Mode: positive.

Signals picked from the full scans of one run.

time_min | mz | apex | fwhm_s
14.30 | 182.962 | 9.0e1 | 55
14.30 | 905.505 | 8.5e1 | 6
14.30 | 315.193 | 5.8e1 | 15
14.30 | 647.402 | 5.6e1 | 6
14.30 | 738.513 | 5.5e1 | 8
14.30 | 925.461 | 3.7e1 | 4
14.30 | 398.242 | 3.5e1 | 14
14.31 | 462.228 | 1.4e2 | 9
14.31 | 885.578 | 1.2e2 | 8
14.31 | 789.497 | 4.4e1 | 5
14.31 | 102.128 | 3.9e1 | 57
14.32 | 627.465 | 9.7e1 | 8
14.32 | 463.226 | 8.1e1 | 11
14.32 | 399.246 | 6.1e1 | 5
14.32 | 660.426 | 4.8e1 | 8
14.32 | 648.397 | 3.9e1 | 6
14.32 | 674.460 | 7.1e1 | 9
14.32 | 140.993 | 5.5e1 | 9
14.32 | 642.443 | 4.8e1 | 7
14.32 | 992.556 | 4.5e1 | 8
14.33 | 517.353 | 5.4e1 | 12
14.33 | 906.507 | 4.3e1 | 10
14.34 | 462.730 | 7.2e1 | 11
14.34 | 687.287 | 4.9e1 | 6
14.34 | 834.441 | 4.6e1 | 3
14.34 | 307.219 | 4.6e1 | 4
14.34 | 689.278 | 3.6e1 | 4
14.35 | 829.479 | 1.0e2 | 4
14.35 | 815.453 | 6.9e1 | 6
14.35 | 898.581 | 6.8e1 | 11
14.35 | 967.602 | 6.0e1 | 6
14.35 | 571.476 | 4.6e1 | 8
14.35 | 923.486 | 4.1e1 | 6
14.36 | 829.467 | 1.0e2 | 14
14.36 | 795.503 | 6.5e1 | 4
14.36 | 913.613 | 5.4e1 | 9
14.36 | 777.482 | 5.3e1 | 6
14.36 | 863.480 | 3.8e1 | 6
14.36 | 845.452 | 3.5e1 | 6
14.37 | 818.471 | 1.5e2 | 24
